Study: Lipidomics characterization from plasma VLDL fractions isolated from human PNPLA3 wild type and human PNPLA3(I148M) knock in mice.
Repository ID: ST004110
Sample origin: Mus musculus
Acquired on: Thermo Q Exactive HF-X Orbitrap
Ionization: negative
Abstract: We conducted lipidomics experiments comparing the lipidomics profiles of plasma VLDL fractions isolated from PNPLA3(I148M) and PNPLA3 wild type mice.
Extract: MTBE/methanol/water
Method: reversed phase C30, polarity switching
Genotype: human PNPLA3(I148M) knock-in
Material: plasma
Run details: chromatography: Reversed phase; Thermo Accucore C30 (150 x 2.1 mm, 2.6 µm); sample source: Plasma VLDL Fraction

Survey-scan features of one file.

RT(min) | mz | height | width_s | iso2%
7.30 | 815.605 | 6.5e4 | 11 | -
7.30 | 470.913 | 6.2e4 | 13 | -
7.30 | 574.818 | 4.6e4 | 6 | -
7.32 | 538.927 | 1.8e5 | 69 | -
7.32 | 642.807 | 1.2e5 | 23 | -
7.32 | 294.954 | 8.2e4 | 39 | -
7.32 | 480.961 | 8.1e4 | 55 | -
7.32 | 299.098 | 7.3e4 | 19 | -
7.32 | 253.145 | 6.0e4 | 22 | -
7.32 | 688.959 | 5.5e4 | 11 | -
7.33 | 600.919 | 8.6e4 | 42 | -
7.33 | 554.940 | 8.2e4 | 22 | -
7.35 | 735.583 | 1.9e5 | 26 | 38
7.35 | 249.964 | 9.2e4 | 7 | -
7.35 | 572.823 | 6.0e4 | 5 | -
7.36 | 743.596 | 1.3e5 | 31 | -
7.36 | 762.602 | 1.2e5 | 20 | -
7.36 | 828.624 | 5.4e4 | 8 | -
7.38 | 584.841 | 9.0e4 | 31 | -
7.39 | 814.603 | 2.0e5 | 25 | -
7.39 | 576.883 | 9.8e4 | 28 | -
7.40 | 229.051 | 8.8e4 | 7 | -
7.40 | 727.650 | 7.8e4 | 24 | -
7.40 | 600.854 | 6.5e4 | 9 | -
7.40 | 715.614 | 6.3e4 | 11 | -
7.40 | 357.064 | 4.6e4 | 10 | -
7.42 | 640.810 | 1.3e5 | 90 | -
7.42 | 793.630 | 1.3e5 | 7 | -
7.42 | 243.061 | 7.5e4 | 14 | -
7.42 | 304.914 | 6.7e4 | 5 | -
7.42 | 510.885 | 6.0e4 | 10 | -
7.42 | 585.909 | 5.6e4 | 19 | -
7.44 | 353.955 | 8.8e4 | 73 | -
7.44 | 362.942 | 6.9e4 | 8 | -
7.44 | 460.892 | 6.5e4 | 26 | -
7.44 | 280.090 | 5.3e4 | 7 | -
7.44 | 840.944 | 4.1e4 | 7 | -
7.45 | 644.805 | 8.0e4 | 47 | -
7.45 | 403.093 | 6.6e4 | 11 | -
7.45 | 534.867 | 6.3e4 | 5 | -
7.45 | 399.960 | 5.5e4 | 11 | -
7.47 | 519.919 | 3.9e4 | 9 | -
7.48 | 670.839 | 8.4e4 | 29 | -
7.48 | 548.948 | 6.4e4 | 9 | -
7.48 | 504.878 | 6.2e4 | 41 | -
7.48 | 376.068 | 5.0e4 | 18 | -
7.48 | 542.829 | 4.2e4 | 7 | -
7.50 | 249.964 | 8.7e4 | 12 | -
7.50 | 472.911 | 6.9e4 | 38 | -
7.50 | 237.076 | 6.3e4 | 34 | -
7.50 | 393.944 | 5.7e4 | 7 | -
7.50 | 362.876 | 4.9e4 | 15 | -
7.51 | 248.937 | 1.5e5 | 7 | -
7.51 | 624.859 | 1.5e5 | 72 | -
7.51 | 227.028 | 6.1e4 | 8 | -
7.52 | 208.072 | 1.0e5 | 27 | -
7.52 | 494.853 | 6.7e4 | 10 | -
7.52 | 372.128 | 4.8e4 | 6 | -
7.54 | 249.023 | 1.5e5 | 16 | -
7.54 | 586.838 | 1.1e5 | 53 | -
7.54 | 688.787 | 9.7e4 | 85 | -
7.54 | 505.903 | 6.2e4 | 7 | -
7.54 | 571.893 | 4.5e4 | 12 | -
7.54 | 342.054 | 4.1e4 | 6 | -
7.55 | 692.780 | 6.6e4 | 7 | -
7.55 | 626.857 | 5.3e4 | 9 | -
7.57 | 325.184 | 8.5e4 | 64 | -
7.57 | 470.913 | 5.3e4 | 13 | -
7.58 | 602.854 | 1.3e5 | 18 | -
7.58 | 636.878 | 9.7e4 | 30 | -
7.58 | 244.114 | 7.5e4 | 14 | -
7.58 | 249.214 | 7.0e4 | 10 | -
7.60 | 621.868 | 8.2e4 | 26 | -
7.60 | 362.942 | 6.4e4 | 9 | -
7.62 | 658.820 | 1.4e5 | 79 | -
7.62 | 343.124 | 6.9e4 | 22 | -
7.62 | 367.135 | 6.3e4 | 25 | -
7.62 | 763.604 | 5.6e4 | 7 | -
7.63 | 304.914 | 7.9e4 | 6 | -
7.63 | 619.871 | 7.5e4 | 34 | -
7.63 | 686.791 | 5.1e4 | 9 | -
7.64 | 256.956 | 6.9e4 | 6 | -
7.64 | 727.650 | 6.9e4 | 24 | -
7.66 | 219.098 | 6.1e4 | 23 | -
7.66 | 230.041 | 6.1e4 | 37 | -
7.67 | 522.910 | 6.7e4 | 15 | -
7.67 | 650.832 | 6.2e4 | 21 | -
7.69 | 212.988 | 6.0e4 | 13 | -
7.69 | 548.948 | 5.1e4 | 10 | -
7.72 | 588.835 | 1.1e5 | 93 | -
7.72 | 554.940 | 9.8e4 | 4 | -
7.72 | 249.116 | 8.3e4 | 17 | -
7.72 | 540.924 | 8.2e4 | 36 | -
7.72 | 690.785 | 8.2e4 | 5 | -
7.72 | 280.090 | 6.8e4 | 6 | -
7.73 | 224.884 | 1.1e5 | 6 | -
7.73 | 587.906 | 7.7e4 | 25 | -
7.75 | 253.145 | 5.7e4 | 10 | -
7.75 | 212.965 | 5.6e4 | 7 | -
7.78 | 250.980 | 7.8e4 | 52 | -
7.78 | 737.581 | 6.6e4 | 18 | -
7.78 | 564.896 | 3.9e4 | 11 | -
7.79 | 756.946 | 6.5e4 | 7 | -
7.79 | 372.127 | 6.5e4 | 11 | -
7.79 | 556.872 | 6.3e4 | 9 | -
7.79 | 290.120 | 4.7e4 | 13 | -
7.81 | 763.605 | 7.8e4 | 7 | -
7.81 | 230.041 | 5.9e4 | 11 | -
7.82 | 644.805 | 5.7e4 | 17 | -
7.85 | 236.930 | 5.8e4 | 11 | -
7.87 | 248.827 | 9.8e4 | 11 | -
7.87 | 299.098 | 8.8e4 | 13 | -
7.89 | 393.943 | 5.7e4 | 10 | -
7.94 | 330.112 | 7.3e4 | 26 | -
7.94 | 467.948 | 5.4e4 | 5 | -
7.95 | 838.949 | 7.4e4 | 17 | -
7.95 | 573.891 | 5.1e4 | 14 | -
7.95 | 227.028 | 5.0e4 | 11 | -
7.97 | 247.795 | 1.0e5 | 78 | -
7.97 | 384.948 | 7.3e4 | 44 | -
7.97 | 556.872 | 4.5e4 | 6 | -
7.98 | 362.942 | 7.0e4 | 19 | -
7.98 | 582.883 | 6.9e4 | 29 | -
8.00 | 331.973 | 1.3e5 | 8 | -
8.00 | 201.099 | 7.2e4 | 43 | -
8.00 | 393.944 | 5.6e4 | 7 | -
8.01 | 346.998 | 1.2e5 | 6 | -
8.01 | 237.076 | 5.8e4 | 5 | -
8.01 | 414.985 | 4.4e4 | 4 | -
8.03 | 249.119 | 1.0e5 | 30 | -
8.03 | 554.940 | 6.1e4 | 8 | -
8.06 | 248.932 | 1.0e5 | 7 | -
8.06 | 208.073 | 8.3e4 | 72 | -
8.06 | 600.920 | 5.2e4 | 8 | -
8.07 | 248.937 | 1.6e5 | 14 | -
8.07 | 588.835 | 7.5e4 | 8 | -
8.07 | 736.586 | 6.8e4 | 10 | -
8.09 | 456.898 | 8.1e4 | 13 | -
8.10 | 249.964 | 1.0e5 | 33 | -
8.12 | 236.930 | 6.3e4 | 10 | -
8.12 | 287.070 | 6.2e4 | 7 | -
8.12 | 844.948 | 5.6e4 | 8 | -
8.13 | 556.872 | 6.3e4 | 7 | -
8.16 | 343.124 | 5.8e4 | 7 | -
8.18 | 249.010 | 1.4e5 | 6 | -
8.18 | 587.907 | 5.0e4 | 7 | -
8.19 | 602.854 | 8.8e4 | 8 | -
8.19 | 212.988 | 6.9e4 | 11 | -
8.19 | 367.135 | 6.8e4 | 17 | -
8.19 | 554.939 | 4.9e4 | 19 | -
8.20 | 586.837 | 5.5e4 | 12 | -
8.22 | 773.643 | 8.1e4 | 10 | -
8.22 | 231.049 | 7.7e4 | 8 | -
8.22 | 736.586 | 6.6e4 | 6 | -
8.23 | 256.955 | 8.7e4 | 4 | -
8.23 | 393.943 | 6.4e4 | 9 | -
8.25 | 330.112 | 8.3e4 | 7 | -
8.25 | 372.127 | 7.0e4 | 19 | -
8.25 | 548.949 | 4.8e4 | 4 | -
8.26 | 311.169 | 8.9e4 | 100 | -
8.26 | 540.924 | 7.1e4 | 36 | -
8.28 | 573.891 | 5.2e4 | 8 | -
8.28 | 666.847 | 5.1e4 | 5 | -
8.28 | 756.946 | 5.0e4 | 8 | -
8.29 | 280.090 | 6.0e4 | 15 | -
8.29 | 357.065 | 5.5e4 | 16 | -
8.29 | 287.069 | 4.6e4 | 5 | -
8.29 | 467.948 | 4.3e4 | 19 | -
8.31 | 250.160 | 8.2e4 | 27 | -
8.31 | 743.595 | 6.5e4 | 13 | -
8.32 | 359.108 | 7.6e4 | 15 | -
8.32 | 636.878 | 7.5e4 | 28 | -
8.34 | 294.954 | 7.4e4 | 47 | -
8.35 | 616.870 | 7.0e4 | 31 | -
8.37 | 249.964 | 8.0e4 | 6 | -
8.37 | 212.965 | 7.9e4 | 27 | -
8.38 | 590.898 | 1.0e5 | 9 | -
8.38 | 634.881 | 6.1e4 | 12 | -
8.38 | 690.784 | 5.7e4 | 9 | -
8.40 | 372.114 | 8.3e4 | 105 | -
8.40 | 623.866 | 4.4e4 | 13 | -
8.41 | 330.112 | 8.2e4 | 8 | -
8.41 | 267.068 | 7.7e4 | 49 | -
8.43 | 638.812 | 6.4e4 | 12 | -
8.44 | 736.586 | 6.0e4 | 7 | -
8.44 | 688.958 | 5.9e4 | 20 | -
8.44 | 600.919 | 4.9e4 | 13 | -
8.46 | 343.124 | 5.9e4 | 15 | -
8.47 | 249.116 | 9.7e4 | 50 | -
8.49 | 562.874 | 2.0e5 | 9 | -
8.49 | 242.177 | 1.0e5 | 117 | -
8.49 | 838.949 | 7.5e4 | 6 | -
8.49 | 414.985 | 7.0e4 | 19 | -
8.50 | 248.730 | 1.1e5 | 65 | -
8.50 | 249.214 | 8.3e4 | 12 | -
8.51 | 224.878 | 1.3e5 | 7 | -
8.51 | 376.068 | 5.6e4 | 10 | -
8.51 | 317.097 | 5.5e4 | 9 | -
8.53 | 301.525 | 5.9e4 | 12 | -
8.54 | 230.041 | 6.9e4 | 46 | -
8.54 | 634.882 | 6.1e4 | 9 | -
8.56 | 243.060 | 9.3e4 | 58 | -
8.56 | 346.997 | 8.8e4 | 32 | -
8.56 | 590.898 | 6.4e4 | 8 | -
8.57 | 353.955 | 8.4e4 | 41 | -
8.57 | 582.882 | 7.5e4 | 31 | -
8.57 | 227.028 | 6.0e4 | 41 | -
8.59 | 231.048 | 7.0e4 | 17 | -
8.59 | 573.892 | 4.3e4 | 4 | -
8.60 | 466.945 | 7.5e4 | 12 | -
8.60 | 249.964 | 6.0e4 | 5 | -
8.62 | 224.881 | 1.2e5 | 20 | -
8.62 | 458.895 | 6.6e4 | 22 | -
8.62 | 262.990 | 6.3e4 | 12 | -
8.65 | 688.958 | 5.8e4 | 10 | -
8.65 | 403.093 | 4.9e4 | 11 | -
8.66 | 472.936 | 7.1e4 | 14 | -
8.66 | 384.948 | 6.9e4 | 6 | -
8.66 | 571.894 | 4.8e4 | 10 | -
8.68 | 534.932 | 8.9e4 | 38 | -
8.69 | 249.014 | 9.7e4 | 11 | -
8.69 | 602.854 | 7.5e4 | 6 | -
8.69 | 514.921 | 7.3e4 | 15 | -
8.69 | 285.909 | 7.0e4 | 12 | -
8.69 | 343.124 | 6.8e4 | 6 | -
8.69 | 367.135 | 6.7e4 | 8 | -
8.69 | 490.859 | 4.9e4 | 7 | -
8.71 | 372.127 | 5.3e4 | 5 | -
8.72 | 456.898 | 8.5e4 | 4 | -
8.72 | 267.068 | 7.1e4 | 6 | -
8.74 | 236.930 | 1.3e5 | 35 | -
8.74 | 250.980 | 9.7e4 | 63 | -
8.74 | 634.881 | 4.6e4 | 7 | -
8.75 | 249.964 | 8.7e4 | 7 | -
8.75 | 294.954 | 7.4e4 | 6 | -
8.77 | 243.060 | 8.7e4 | 25 | -
8.77 | 632.883 | 6.4e4 | 9 | -
8.77 | 212.965 | 5.8e4 | 12 | -
8.78 | 201.099 | 9.0e4 | 24 | -
8.78 | 359.108 | 8.7e4 | 19 | -
8.78 | 372.114 | 7.8e4 | 26 | -
8.78 | 242.177 | 7.6e4 | 12 | -
8.84 | 244.114 | 8.0e4 | 56 | -
8.87 | 735.582 | 9.0e4 | 8 | -
8.87 | 294.954 | 8.8e4 | 8 | -
8.87 | 638.813 | 8.0e4 | 12 | -
8.87 | 237.076 | 6.3e4 | 8 | -
8.88 | 325.184 | 1.1e5 | 29 | -
8.88 | 253.145 | 6.8e4 | 15 | -
8.88 | 384.949 | 6.3e4 | 24 | -
8.90 | 249.964 | 6.4e4 | 9 | -
8.91 | 250.160 | 9.4e4 | 19 | -
8.91 | 247.795 | 8.7e4 | 20 | -
8.91 | 330.112 | 6.0e4 | 6 | -
8.91 | 231.049 | 4.7e4 | 9 | -
8.93 | 224.878 | 1.4e5 | 18 | -
8.93 | 212.965 | 6.5e4 | 10 | -
8.94 | 299.098 | 6.7e4 | 10 | -
8.94 | 514.921 | 5.3e4 | 10 | -
8.97 | 540.924 | 6.8e4 | 8 | -
9.00 | 467.948 | 5.7e4 | 7 | -
9.00 | 209.154 | 4.9e4 | 15 | -
9.02 | 550.880 | 1.2e5 | 31 | -
9.03 | 735.583 | 5.7e4 | 6 | -
9.05 | 640.810 | 7.6e4 | 12 | -
9.05 | 504.876 | 4.0e4 | 7 | -
9.06 | 534.932 | 5.7e4 | 7 | -
9.08 | 362.942 | 6.8e4 | 16 | -
9.08 | 472.936 | 5.8e4 | 10 | -
9.09 | 230.041 | 5.9e4 | 9 | -
9.11 | 249.010 | 1.2e5 | 9 | -
9.11 | 280.090 | 9.4e4 | 28 | -
9.11 | 359.108 | 8.0e4 | 43 | -
9.12 | 642.807 | 7.0e4 | 13 | -
9.12 | 299.098 | 5.7e4 | 7 | -
9.13 | 208.073 | 8.5e4 | 54 | -
9.13 | 552.943 | 8.3e4 | 41 | -
9.13 | 339.905 | 7.8e4 | 14 | -
9.16 | 367.135 | 6.4e4 | 41 | -
9.16 | 301.525 | 6.2e4 | 17 | -
9.16 | 590.898 | 5.0e4 | 11 | -
9.18 | 294.954 | 7.7e4 | 19 | -
9.19 | 219.098 | 7.7e4 | 12 | -
9.19 | 458.895 | 6.7e4 | 11 | -
9.22 | 249.120 | 7.4e4 | 7 | -
9.22 | 353.955 | 7.3e4 | 7 | -
9.22 | 343.124 | 6.7e4 | 19 | -
9.24 | 735.582 | 6.2e4 | 10 | -
9.27 | 372.127 | 7.1e4 | 9 | -
9.28 | 250.160 | 6.9e4 | 16 | -
9.30 | 243.060 | 7.7e4 | 60 | -
9.31 | 500.907 | 7.6e4 | 7 | -
9.31 | 253.145 | 6.2e4 | 11 | -
9.31 | 362.876 | 5.5e4 | 7 | -
9.31 | 440.889 | 4.9e4 | 5 | -
9.33 | 814.603 | 5.8e4 | 5 | -
9.33 | 522.911 | 4.7e4 | 12 | -
9.36 | 250.981 | 9.1e4 | 21 | -
9.36 | 602.854 | 6.0e4 | 11 | -
9.36 | 542.853 | 5.2e4 | 12 | -
9.37 | 224.880 | 1.4e5 | 27 | -
9.37 | 278.111 | 6.6e4 | 10 | -
9.40 | 658.820 | 7.0e4 | 6 | -
9.41 | 224.875 | 1.3e5 | 15 | -
9.43 | 299.098 | 7.7e4 | 17 | -
9.45 | 248.832 | 7.3e4 | 7 | -
9.46 | 249.117 | 1.0e5 | 22 | -
9.46 | 756.945 | 6.7e4 | 11 | -
9.46 | 582.882 | 6.5e4 | 18 | -
9.46 | 467.948 | 4.9e4 | 10 | -
9.47 | 642.807 | 9.1e4 | 19 | -
9.49 | 249.964 | 6.3e4 | 10 | -
9.49 | 590.898 | 6.0e4 | 19 | -
9.49 | 376.068 | 5.9e4 | 8 | -
9.50 | 500.907 | 8.7e4 | 25 | -
9.50 | 339.904 | 5.7e4 | 9 | -
9.50 | 357.065 | 4.8e4 | 10 | -
9.52 | 236.930 | 1.1e5 | 47 | -
9.53 | 219.098 | 7.7e4 | 29 | -
9.55 | 250.160 | 9.6e4 | 27 | -
9.56 | 244.114 | 8.7e4 | 58 | -
9.56 | 229.051 | 8.5e4 | 7 | -
9.56 | 540.924 | 5.7e4 | 9 | -
9.58 | 267.068 | 9.1e4 | 47 | -
9.58 | 343.124 | 7.5e4 | 23 | -
9.58 | 212.965 | 6.9e4 | 14 | -
9.59 | 237.076 | 7.7e4 | 28 | -
9.59 | 253.145 | 6.4e4 | 12 | -
9.59 | 472.936 | 6.1e4 | 26 | -
9.61 | 301.528 | 5.1e4 | 8 | -
9.61 | 439.416 | 5.1e4 | 6 | -
9.62 | 372.128 | 7.0e4 | 10 | -
9.62 | 325.185 | 6.9e4 | 18 | -
9.62 | 304.914 | 6.1e4 | 16 | -
9.64 | 353.955 | 7.1e4 | 31 | -
9.64 | 311.169 | 6.7e4 | 5 | -
9.64 | 814.602 | 6.6e4 | 4 | -
9.65 | 393.943 | 6.1e4 | 12 | -
9.67 | 838.949 | 7.7e4 | 23 | -
9.70 | 280.090 | 7.2e4 | 19 | -
9.70 | 458.895 | 6.5e4 | 22 | -
9.70 | 514.921 | 6.0e4 | 15 | -
9.70 | 582.909 | 5.5e4 | 4 | -
9.70 | 735.581 | 4.4e4 | 8 | -
9.71 | 248.828 | 9.9e4 | 7 | -
9.71 | 830.625 | 6.7e4 | 9 | -
9.71 | 399.960 | 5.0e4 | 9 | -
9.73 | 201.099 | 9.0e4 | 52 | -
9.75 | 346.997 | 6.6e4 | 15 | -
9.77 | 248.730 | 1.0e5 | 4 | -
9.77 | 249.964 | 9.8e4 | 5 | -
9.80 | 640.811 | 6.3e4 | 11 | -
9.81 | 359.108 | 9.6e4 | 12 | -
9.83 | 582.882 | 6.3e4 | 13 | -
9.86 | 362.876 | 7.9e4 | 11 | -
9.86 | 788.532 | 7.0e4 | 6 | -
9.86 | 616.871 | 6.9e4 | 12 | -
9.86 | 311.169 | 6.8e4 | 8 | -
9.87 | 367.135 | 6.9e4 | 8 | -
9.87 | 253.145 | 6.5e4 | 27 | -
9.87 | 610.843 | 6.4e4 | 15 | -
9.89 | 642.807 | 5.4e4 | 8 | -
9.90 | 248.937 | 1.8e5 | 23 | -
9.90 | 262.990 | 9.8e4 | 71 | -
9.90 | 249.120 | 7.5e4 | 7 | -
9.92 | 249.964 | 8.8e4 | 12 | -
9.93 | 372.114 | 7.9e4 | 9 | -
9.95 | 393.944 | 7.0e4 | 7 | -
9.95 | 267.068 | 5.6e4 | 5 | -
9.96 | 219.098 | 7.4e4 | 8 | -
9.96 | 231.048 | 6.1e4 | 15 | -
9.98 | 325.184 | 9.4e4 | 8 | -
9.99 | 212.965 | 6.5e4 | 12 | -
10.01 | 224.875 | 1.3e5 | 8 | -
10.01 | 540.858 | 8.4e4 | 22 | -
10.01 | 249.964 | 7.7e4 | 8 | -
10.02 | 242.177 | 1.1e5 | 75 | -
10.02 | 249.117 | 1.0e5 | 18 | -
10.02 | 248.730 | 7.8e4 | 10 | -
10.02 | 343.124 | 7.3e4 | 20 | -
10.04 | 552.941 | 6.3e4 | 8 | -
10.04 | 610.842 | 6.1e4 | 8 | -
10.04 | 403.093 | 5.9e4 | 13 | -
10.05 | 372.114 | 9.1e4 | 17 | -
10.05 | 367.135 | 8.2e4 | 6 | -
10.08 | 582.909 | 6.6e4 | 20 | -
10.08 | 280.089 | 5.6e4 | 5 | -
10.09 | 359.108 | 1.0e5 | 53 | -
10.09 | 642.807 | 7.6e4 | 10 | -
10.09 | 466.944 | 5.8e4 | 10 | -
10.11 | 376.068 | 7.2e4 | 11 | -
10.11 | 814.603 | 6.1e4 | 10 | -
10.11 | 840.945 | 5.5e4 | 9 | -
10.12 | 235.919 | 7.1e4 | 11 | -
10.14 | 652.829 | 1.1e5 | 22 | -
10.14 | 248.830 | 1.0e5 | 30 | -
10.14 | 229.008 | 4.1e4 | 15 | -
10.15 | 224.877 | 1.4e5 | 27 | -
10.15 | 830.626 | 6.8e4 | 8 | -
10.15 | 602.854 | 6.6e4 | 21 | -
